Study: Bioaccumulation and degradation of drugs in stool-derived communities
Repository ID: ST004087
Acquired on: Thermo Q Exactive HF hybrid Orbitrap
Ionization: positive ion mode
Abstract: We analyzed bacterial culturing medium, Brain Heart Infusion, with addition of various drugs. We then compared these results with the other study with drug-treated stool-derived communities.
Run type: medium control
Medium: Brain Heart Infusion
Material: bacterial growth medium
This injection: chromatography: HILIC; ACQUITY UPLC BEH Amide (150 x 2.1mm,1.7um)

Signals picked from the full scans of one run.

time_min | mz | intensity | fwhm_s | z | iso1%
0.51 | 236.1281 | 6.6e5 | 4 | - | -
0.51 | 213.0758 | 6.2e5 | 4 | - | -
0.52 | 166.0976 | 2.4e6 | 8 | - | -
0.52 | 310.1860 | 2.4e6 | 2 | - | -
0.52 | 199.1078 | 1.9e6 | 2 | - | -
0.52 | 74.0605 | 1.9e6 | 2 | - | -
0.52 | 249.1334 | 1.7e6 | 2 | - | -
0.52 | 266.1599 | 1.6e6 | 2 | - | -
0.52 | 185.1173 | 1.6e6 | 2 | - | -
0.52 | 209.1285 | 1.4e6 | 4 | - | -
0.52 | 231.1229 | 1.3e6 | 2 | - | -
0.52 | 211.1329 | 1.0e6 | 4 | - | -
0.52 | 164.0707 | 9.5e5 | 2 | - | -
0.52 | 249.0968 | 9.3e5 | 3 | - | -
0.52 | 293.1590 | 8.6e5 | 2 | - | -
0.52 | 237.1122 | 7.9e5 | 5 | - | -
0.52 | 151.0754 | 6.8e5 | 5 | - | -
0.52 | 199.1330 | 6.4e5 | 3 | - | -
0.52 | 153.0546 | 6.3e5 | 2 | - | -
0.52 | 272.1494 | 5.4e5 | 3 | - | -
0.52 | 254.1024 | 4.6e5 | 3 | - | -
0.52 | 260.1285 | 4.6e5 | 2 | - | -
0.52 | 249.1123 | 4.5e5 | 6 | - | -
0.52 | 281.1496 | 4.2e5 | 2 | - | -
0.52 | 153.1274 | 3.6e5 | 4 | - | -
0.52 | 136.0758 | 3.5e5 | 7 | - | -
0.52 | 434.9574 | 3.3e5 | 4 | - | -
0.53 | 253.1435 | 2.4e6 | 2 | - | -
0.53 | 265.1646 | 2.4e6 | 3 | - | -
0.53 | 290.1024 | 2.2e6 | 2 | - | -
0.53 | 284.0581 | 2.1e6 | 2 | - | -
0.53 | 354.2124 | 2.1e6 | 2 | - | -
0.53 | 290.1963 | 1.9e6 | 2 | - | -
0.53 | 288.1806 | 1.9e6 | 2 | - | -
0.53 | 273.1697 | 1.8e6 | 2 | - | -
0.53 | 154.0499 | 1.6e6 | 2 | - | -
0.53 | 322.1860 | 1.6e6 | 1 | - | -
0.53 | 514.3225 | 1.6e6 | 2 | - | -
0.53 | 251.1278 | 1.6e6 | 3 | - | -
0.53 | 255.1591 | 1.4e6 | 2 | - | -
0.53 | 254.1388 | 1.4e6 | 2 | - | -
0.53 | 243.1228 | 1.3e6 | 2 | - | -
0.53 | 398.2388 | 1.3e6 | 1 | - | -
0.53 | 222.1125 | 1.2e6 | 5 | - | -
0.53 | 269.1385 | 1.2e6 | 2 | - | -
0.53 | 225.1122 | 1.1e6 | 6 | - | -
0.53 | 271.1542 | 1.1e6 | 1 | - | -
0.53 | 279.1340 | 1.1e6 | 2 | - | -
0.53 | 206.0810 | 1.0e6 | 2 | - | -
0.53 | 260.1494 | 1.0e6 | 2 | - | -
0.53 | 210.0762 | 9.8e5 | 3 | - | -
0.53 | 140.0707 | 9.8e5 | 2 | - | -
0.53 | 211.0965 | 9.8e5 | 6 | - | -
0.53 | 200.0918 | 9.7e5 | 2 | - | -
0.53 | 223.1077 | 9.1e5 | 2 | - | -
0.53 | 191.1067 | 8.8e5 | 2 | - | -
0.53 | 241.1433 | 8.1e5 | 3 | - | -
0.53 | 187.0965 | 8.0e5 | 2 | - | -
0.53 | 152.0707 | 7.7e5 | 4 | - | -
0.53 | 223.0965 | 7.4e5 | 5 | - | -
0.53 | 107.0494 | 6.9e5 | 2 | - | -
0.53 | 234.0762 | 5.9e5 | 2 | - | -
0.53 | 193.1223 | 5.7e5 | 2 | - | -
0.53 | 95.0859 | 5.6e5 | 8 | - | -
0.53 | 256.1181 | 5.5e5 | 4 | - | -
0.53 | 235.1328 | 5.3e5 | 2 | - | -
0.53 | 140.1070 | 5.2e5 | 2 | - | -
0.53 | 279.1229 | 5.0e5 | 3 | - | -
0.53 | 251.1391 | 4.9e5 | 5 | - | -
0.53 | 239.0915 | 4.8e5 | 4 | - | -
0.53 | 258.1336 | 4.7e5 | 5 | - | -
0.53 | 382.9994 | 4.7e5 | 5 | - | -
0.53 | 223.1327 | 4.4e5 | 2 | - | -
0.53 | 367.9999 | 4.3e5 | 2 | - | -
0.53 | 135.1169 | 4.3e5 | 5 | - | -
0.53 | 282.1911 | 4.1e5 | 3 | - | -
0.53 | 277.1070 | 4.0e5 | 4 | - | -
0.53 | 163.0866 | 4.0e5 | 3 | - | -
0.53 | 341.9730 | 4.0e5 | 6 | - | -
0.53 | 281.1386 | 3.9e5 | 2 | - | -
0.53 | 151.1118 | 3.9e5 | 5 | - | -
0.53 | 179.0815 | 3.7e5 | 4 | - | -
0.53 | 204.1020 | 3.6e5 | 3 | - | -
0.53 | 300.1443 | 3.5e5 | 3 | - | -
0.53 | 291.1340 | 3.2e5 | 2 | - | -
0.53 | 139.0867 | 3.1e5 | 4 | - | -
0.53 | 169.1224 | 2.9e5 | 3 | - | -
0.53 | 410.2387 | 2.4e6 | 2 | - | -
0.53 | 167.1067 | 2.3e6 | 2 | - | -
0.53 | 207.1056 | 2.2e6 | 2 | - | -
0.53 | 158.1176 | 2.1e6 | 2 | - | -
0.53 | 158.0812 | 2.1e6 | 2 | - | -
0.53 | 227.1386 | 2.0e6 | 2 | - | -
0.53 | 235.1176 | 2.0e6 | 2 | - | -
0.53 | 340.1968 | 2.0e6 | 2 | - | -
0.53 | 258.1701 | 1.9e6 | 2 | - | -
0.53 | 167.0816 | 1.9e6 | 2 | - | -
0.53 | 217.1071 | 1.8e6 | 2 | - | -
0.53 | 224.0917 | 1.6e6 | 2 | - | -
0.53 | 192.0655 | 1.5e6 | 2 | - | -
